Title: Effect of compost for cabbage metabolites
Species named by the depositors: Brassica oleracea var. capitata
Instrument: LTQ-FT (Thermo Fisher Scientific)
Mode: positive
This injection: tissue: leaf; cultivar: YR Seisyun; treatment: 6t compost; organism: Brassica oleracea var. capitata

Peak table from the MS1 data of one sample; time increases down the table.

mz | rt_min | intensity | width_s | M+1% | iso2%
309.997 | 25.64 | 1.1e4 | 38 | - | -
559.363 | 25.64 | 9.8e3 | 47 | - | -
459.306 | 25.68 | 4.7e4 | 9 | - | -
380.039 | 25.71 | 1.3e4 | 22 | - | -
405.209 | 25.71 | 1.2e4 | 144 | - | -
224.185 | 25.76 | 1.6e4 | 97 | - | -
188.019 | 25.80 | 1.5e4 | 25 | - | -
189.015 | 25.83 | 1.4e4 | 90 | - | -
382.029 | 25.86 | 2.2e4 | 31 | - | -
1121.731 | 25.86 | 1.4e4 | 44 | - | -
611.214 | 25.90 | 7.9e3 | 33 | - | -
811.877 | 25.90 | 7.7e3 | 50 | - | -
309.997 | 25.93 | 1.2e4 | 13 | - | -
117.590 | 25.93 | 1.0e4 | 30 | - | -
235.173 | 25.98 | 7.7e3 | 335 | - | -
611.263 | 25.98 | 7.6e3 | 47 | - | -
1101.733 | 25.98 | 7.2e3 | 22 | - | -
381.035 | 26.02 | 2.7e4 | 13 | - | -
117.589 | 26.02 | 1.2e4 | 22 | - | -
812.419 | 26.05 | 1.1e4 | 59 | - | -
707.217 | 26.08 | 2.9e4 | 19 | - | -
579.269 | 26.08 | 8.0e3 | 9 | - | -
541.281 | 26.12 | 2.4e4 | 44 | - | -
340.211 | 26.15 | 2.3e4 | 9 | - | -
188.021 | 26.15 | 7.5e3 | 15 | - | -
309.997 | 26.20 | 1.5e4 | 24 | - | -
1118.764 | 26.20 | 9.4e3 | 117 | 92 | -
188.016 | 26.23 | 2.0e4 | 51 | - | -
377.046 | 26.23 | 9.6e3 | 34 | - | -
1102.738 | 26.23 | 8.0e3 | 15 | - | -
382.029 | 26.27 | 2.3e4 | 11 | - | -
610.273 | 26.27 | 2.0e4 | 71 | - | -
223.527 | 26.27 | 9.8e3 | 15 | - | -
241.074 | 26.27 | 8.0e3 | 46 | - | -
469.347 | 26.30 | 8.7e3 | 17 | - | -
551.852 | 26.34 | 1.2e4 | 37 | - | -
304.645 | 26.34 | 8.1e3 | 60 | - | -
612.289 | 26.37 | 1.1e4 | 23 | - | -
188.021 | 26.37 | 8.6e3 | 39 | - | -
610.295 | 26.42 | 1.5e4 | 22 | - | -
726.325 | 26.42 | 8.5e3 | 38 | - | -
657.265 | 26.42 | 7.0e3 | 17 | - | -
382.029 | 26.49 | 1.7e4 | 10 | - | -
267.236 | 26.49 | 7.7e3 | 13 | - | -
405.201 | 26.49 | 7.6e3 | 15 | - | -
249.206 | 26.52 | 1.9e4 | 49 | - | -
207.159 | 26.52 | 1.0e4 | 15 | - | -
811.877 | 26.52 | 7.7e3 | 56 | - | -
308.000 | 26.56 | 1.6e4 | 39 | - | -
1132.736 | 26.59 | 1.1e4 | 26 | - | -
834.908 | 26.59 | 1.1e4 | 33 | - | -
610.211 | 26.64 | 2.0e4 | 55 | 34 | -
198.185 | 26.64 | 1.1e4 | 44 | - | -
381.035 | 26.67 | 3.0e4 | 46 | - | -
737.213 | 26.67 | 2.3e4 | 8 | - | -
117.590 | 26.67 | 1.2e4 | 27 | - | -
189.018 | 26.67 | 1.2e4 | 35 | - | -
294.264 | 26.67 | 7.4e3 | 25 | - | -
737.194 | 26.71 | 3.7e4 | 8 | - | -
188.019 | 26.71 | 2.0e4 | 62 | - | -
241.074 | 26.71 | 8.5e3 | 29 | - | -
308.000 | 26.74 | 1.6e4 | 29 | - | -
559.363 | 26.78 | 9.6e3 | 78 | - | -
1119.649 | 26.81 | 1.5e4 | 271 | - | -
198.185 | 26.81 | 1.4e4 | 64 | - | -
380.022 | 26.86 | 2.3e4 | 674 | - | -
188.016 | 26.86 | 2.1e4 | 62 | - | -
541.280 | 26.86 | 1.9e4 | 32 | - | -
142.097 | 26.86 | 1.1e4 | 20 | - | -
834.907 | 26.86 | 9.8e3 | 34 | - | -
382.029 | 26.91 | 2.3e4 | 29 | - | -
610.273 | 26.91 | 1.6e4 | 27 | - | -
267.236 | 26.91 | 1.0e4 | 18 | - | -
540.928 | 26.91 | 7.3e3 | 11 | - | -
810.954 | 26.91 | 7.0e3 | 58 | - | -
707.217 | 26.94 | 2.9e4 | 8 | - | -
405.201 | 26.94 | 7.5e3 | 29 | - | -
1120.657 | 27.01 | 7.0e3 | 21 | - | -
610.305 | 27.04 | 9.6e3 | 67 | - | -
382.029 | 27.13 | 2.1e4 | 11 | - | -
308.000 | 27.16 | 1.4e4 | 15 | - | -
189.015 | 27.16 | 1.3e4 | 56 | - | -
117.590 | 27.16 | 9.9e3 | 32 | - | -
1101.735 | 27.20 | 9.0e3 | 16 | - | -
249.206 | 27.23 | 1.9e4 | 18 | - | -
377.032 | 27.23 | 1.6e4 | 112 | - | -
541.280 | 27.23 | 1.6e4 | 10 | - | -
223.525 | 27.23 | 1.2e4 | 42 | - | -
1133.743 | 27.23 | 8.8e3 | 15 | - | -
819.414 | 27.23 | 8.6e3 | 43 | - | -
1104.702 | 27.27 | 1.4e4 | 41 | - | -
495.113 | 27.27 | 1.3e4 | 32 | - | -
241.074 | 27.27 | 9.0e3 | 26 | - | -
224.185 | 27.30 | 1.9e4 | 13 | - | -
1124.603 | 27.30 | 7.1e3 | 26 | - | -
726.324 | 27.30 | 7.0e3 | 11 | - | -
382.029 | 27.38 | 2.1e4 | 11 | - | -
495.113 | 27.38 | 1.6e4 | 15 | - | -
540.604 | 27.38 | 8.5e3 | 55 | - | -
235.173 | 27.38 | 7.5e3 | 35 | - | -
